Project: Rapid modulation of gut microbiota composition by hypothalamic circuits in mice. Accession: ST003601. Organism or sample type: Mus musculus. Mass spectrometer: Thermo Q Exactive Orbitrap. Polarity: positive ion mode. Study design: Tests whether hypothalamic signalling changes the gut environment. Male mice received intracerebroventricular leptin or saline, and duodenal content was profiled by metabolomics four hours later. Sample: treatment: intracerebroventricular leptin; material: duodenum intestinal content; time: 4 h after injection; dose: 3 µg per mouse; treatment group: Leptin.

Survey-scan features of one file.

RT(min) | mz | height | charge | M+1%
0.16 | 79.9898 | 3.4e5 | - | -
0.16 | 95.0579 | 4.7e4 | - | -
0.27 | 82.0481 | 6.7e5 | - | -
0.27 | 744.5528 | 3.4e4 | - | -
0.32 | 84.0807 | 1.5e6 | - | -
0.32 | 60.0811 | 3.1e5 | - | -
0.32 | 62.0603 | 1.5e5 | - | -
0.32 | 225.9593 | 8.2e4 | - | -
0.32 | 95.0572 | 5.5e4 | - | -
0.59 | 84.0663 | 5.8e4 | - | -
0.64 | 74.0965 | 9.9e5 | - | -
0.64 | 105.0423 | 9.0e5 | - | -
0.64 | 64.0160 | 7.8e5 | - | -
0.64 | 79.9898 | 3.6e5 | - | -
0.64 | 82.0527 | 6.6e4 | - | -
0.64 | 198.0873 | 3.1e4 | - | -
0.64 | 83.0690 | 2.6e4 | - | -
0.64 | 301.2048 | 2.6e4 | - | -
0.70 | 88.0757 | 4.8e5 | - | -
0.70 | 94.0526 | 4.2e5 | - | -
0.70 | 114.0707 | 3.4e4 | - | -
0.70 | 126.1277 | 2.8e4 | - | -
0.70 | 131.0814 | 2.7e4 | - | -
0.75 | 95.0636 | 5.0e4 | - | -
0.92 | 634.5406 | 7.6e5 | - | -
0.92 | 372.3106 | 3.2e5 | - | -
0.92 | 610.5399 | 2.8e5 | - | -
0.92 | 355.2841 | 2.6e5 | - | -
0.92 | 228.1958 | 2.3e5 | - | -
0.92 | 331.2839 | 8.1e4 | - | -
0.97 | 179.0638 | 6.4e5 | - | -
0.97 | 324.2895 | 5.8e5 | - | -
0.97 | 300.2896 | 5.3e5 | - | -
0.97 | 139.1118 | 4.6e5 | - | -
0.97 | 339.2526 | 3.3e5 | - | -
0.97 | 326.3052 | 2.9e5 | - | -
0.97 | 309.2422 | 1.9e5 | - | -
0.97 | 143.1068 | 1.9e5 | - | -
0.97 | 237.1484 | 1.0e5 | - | -
0.97 | 409.3130 | 4.6e4 | - | -
1.03 | 373.2734 | 1.4e6 | - | -
1.03 | 60.0447 | 8.5e5 | - | -
1.03 | 275.1422 | 6.3e5 | - | -
1.03 | 137.0458 | 4.5e5 | - | -
1.03 | 226.1437 | 4.4e5 | - | -
1.03 | 130.0499 | 3.6e5 | - | -
1.03 | 273.1806 | 3.5e5 | - | -
1.03 | 391.2839 | 2.4e5 | - | -
1.03 | 110.0201 | 1.8e5 | - | -
1.03 | 356.2531 | 1.4e5 | - | -
1.03 | 212.1281 | 1.4e5 | - | -
1.03 | 480.2783 | 1.3e5 | - | -
1.03 | 476.3067 | 1.2e5 | - | -
1.03 | 251.1850 | 8.6e4 | - | -
1.08 | 144.9822 | 1.6e6 | - | -
1.08 | 210.1488 | 1.3e6 | - | -
1.08 | 279.1371 | 1.1e6 | - | -
1.08 | 149.0743 | 6.6e5 | - | -
1.08 | 277.1545 | 3.8e5 | - | -
1.08 | 300.2013 | 3.6e5 | - | -
1.08 | 486.2379 | 3.3e5 | - | -
1.08 | 388.2538 | 1.8e5 | - | -
1.08 | 208.1332 | 1.5e5 | - | -
1.08 | 440.3366 | 1.3e5 | - | -
1.08 | 181.1334 | 1.1e5 | - | -
1.08 | 186.1489 | 8.0e4 | - | -
1.08 | 502.4979 | 5.0e4 | - | -
1.14 | 201.1233 | 9.1e5 | - | -
1.14 | 151.0965 | 7.2e5 | 1 | 8
1.14 | 215.1389 | 6.9e5 | - | -
1.14 | 168.1230 | 5.4e5 | - | -
1.14 | 136.1121 | 4.5e5 | - | -
1.14 | 231.1337 | 2.6e5 | - | -
1.14 | 144.1019 | 2.3e5 | - | -
1.14 | 300.1916 | 1.3e5 | - | -
1.14 | 178.1226 | 4.5e4 | - | -
1.20 | 217.1182 | 5.9e5 | - | -
1.20 | 343.2587 | 5.1e5 | - | -
1.20 | 393.1513 | 1.4e5 | - | -
1.20 | 192.1747 | 8.7e4 | - | -
1.20 | 152.0819 | 4.8e4 | - | -
1.20 | 116.1071 | 4.4e4 | - | -
1.25 | 593.3331 | 1.6e6 | 1 | 35
1.25 | 116.0706 | 1.3e6 | - | -
1.25 | 533.3255 | 1.0e6 | 1 | 30
1.25 | 88.0393 | 9.4e5 | - | -
1.25 | 86.0600 | 6.6e5 | - | -
1.25 | 114.0914 | 3.2e5 | - | -
1.25 | 123.0852 | 2.4e5 | - | -
1.25 | 174.1277 | 2.2e5 | - | -
1.25 | 271.2013 | 2.2e5 | - | -
1.25 | 112.0757 | 2.0e5 | - | -
1.25 | 390.2848 | 2.0e5 | - | -
1.25 | 301.2118 | 1.3e5 | - | -
1.25 | 150.0914 | 1.2e5 | - | -
1.25 | 100.1120 | 1.0e5 | - | -
1.25 | 108.0808 | 9.1e4 | - | -
1.25 | 226.1647 | 8.1e4 | - | -
1.25 | 172.1331 | 6.3e4 | - | -
1.25 | 123.0995 | 5.9e4 | - | -
1.25 | 139.0502 | 5.7e4 | - | -
1.25 | 76.0758 | 5.4e4 | - | -
1.25 | 156.1019 | 4.9e4 | - | -
1.25 | 167.0813 | 4.4e4 | - | -
1.25 | 166.1225 | 4.1e4 | - | -
1.25 | 137.0710 | 3.9e4 | - | -
1.31 | 357.2770 | 4.8e5 | - | -
1.31 | 158.0963 | 4.0e5 | - | -
1.31 | 60.0810 | 3.0e5 | - | -
1.31 | 353.2318 | 2.6e5 | - | -
1.31 | 516.2989 | 2.2e5 | - | -
1.31 | 180.1018 | 2.1e5 | - | -
1.31 | 371.2423 | 2.1e5 | - | -
1.31 | 491.2857 | 2.0e5 | - | -
1.31 | 154.0861 | 1.8e5 | - | -
1.31 | 287.1960 | 1.7e5 | - | -
1.31 | 406.2797 | 1.4e5 | - | -
1.31 | 375.2737 | 1.4e5 | - | -
1.31 | 144.0808 | 1.3e5 | - | -
1.31 | 126.0913 | 1.2e5 | - | -
1.31 | 303.1709 | 1.1e5 | - | -
1.31 | 404.2643 | 1.0e5 | - | -
1.31 | 111.0918 | 6.5e4 | - | -
1.31 | 164.1070 | 6.4e4 | - | -
1.31 | 112.0870 | 6.0e4 | - | -
1.31 | 142.1226 | 4.1e4 | - | -
1.31 | 153.1022 | 3.9e4 | - | -
1.36 | 256.1541 | 7.1e5 | - | -
1.36 | 305.1516 | 4.0e5 | - | -
1.36 | 360.2124 | 3.3e5 | - | -
1.36 | 339.2524 | 2.7e5 | - | -
1.36 | 358.2331 | 2.7e5 | - | -
1.36 | 268.1540 | 2.2e5 | - | -
1.36 | 305.1855 | 1.8e5 | - | -
1.36 | 79.0413 | 1.8e5 | - | -
1.36 | 357.2630 | 1.7e5 | - | -
1.36 | 228.1593 | 1.4e5 | - | -
1.36 | 389.2531 | 1.3e5 | - | -
1.36 | 293.1492 | 1.1e5 | - | -
1.36 | 196.1331 | 7.6e4 | - | -
1.36 | 182.0812 | 6.6e4 | - | -
1.36 | 266.1386 | 6.3e4 | - | -
1.36 | 97.0760 | 4.0e4 | - | -
1.36 | 117.1022 | 3.7e4 | - | -
1.42 | 130.1590 | 1.6e6 | - | -
1.42 | 212.1491 | 1.3e6 | - | -
1.42 | 563.2649 | 9.5e5 | - | -
1.42 | 64.0160 | 4.3e5 | - | -
1.42 | 105.0424 | 3.5e5 | - | -
1.42 | 79.9898 | 2.2e5 | - | -
1.42 | 186.1124 | 1.8e5 | - | -
1.42 | 160.0967 | 1.6e5 | - | -
1.42 | 89.0596 | 6.3e4 | - | -
1.42 | 133.0859 | 5.9e4 | - | -
1.47 | 256.1752 | 1.3e6 | - | -
1.47 | 424.3053 | 1.0e6 | - | -
1.47 | 239.1485 | 9.7e5 | - | -
1.47 | 245.1493 | 8.0e5 | - | -
1.47 | 214.1073 | 5.8e5 | - | -
1.47 | 146.0812 | 3.4e5 | - | -
1.47 | 360.1946 | 3.1e5 | - | -
1.47 | 273.1806 | 2.5e5 | 1 | 27
1.47 | 288.1552 | 1.2e5 | - | -
1.47 | 200.1278 | 1.2e5 | - | -
1.47 | 164.0375 | 7.5e4 | - | -
1.47 | 371.2572 | 7.4e4 | - | -
1.52 | 119.0605 | 1.6e6 | - | -
1.52 | 149.0742 | 1.2e6 | - | -
1.52 | 355.2625 | 1.1e6 | - | -
1.52 | 80.0492 | 6.9e5 | - | -
1.52 | 370.2770 | 5.3e5 | - | -
1.52 | 372.2930 | 2.6e5 | - | -
1.52 | 115.0500 | 2.1e5 | - | -
1.52 | 243.1701 | 1.8e5 | - | -
1.52 | 109.0716 | 7.8e4 | - | -
1.52 | 89.0709 | 5.0e4 | - | -
1.58 | 217.1182 | 1.1e6 | - | -
1.58 | 344.2612 | 9.2e5 | - | -
1.58 | 344.2274 | 4.9e5 | - | -
1.58 | 443.2860 | 4.8e5 | - | -
1.58 | 132.0655 | 4.5e5 | - | -
1.58 | 314.2070 | 4.1e5 | - | -
1.58 | 362.1738 | 2.7e5 | - | -
1.58 | 164.0818 | 2.3e5 | - | -
1.58 | 328.2225 | 2.3e5 | - | -
1.58 | 325.2117 | 1.9e5 | - | -
1.58 | 206.1385 | 1.2e5 | - | -
1.58 | 204.1230 | 7.5e4 | - | -
1.58 | 93.0448 | 4.6e4 | - | -
1.63 | 385.2440 | 1.1e6 | 1 | 18
1.63 | 342.2383 | 6.5e5 | - | -
1.63 | 246.1520 | 5.2e5 | - | -
1.63 | 401.1846 | 4.2e5 | - | -
1.63 | 388.2536 | 4.2e5 | - | -
1.63 | 152.1070 | 3.9e5 | - | -
1.63 | 170.1174 | 3.8e5 | - | -
1.63 | 755.5597 | 3.8e5 | - | -
1.63 | 302.1706 | 2.9e5 | - | -
1.63 | 802.6756 | 1.3e5 | - | -
1.63 | 344.2174 | 1.2e5 | - | -
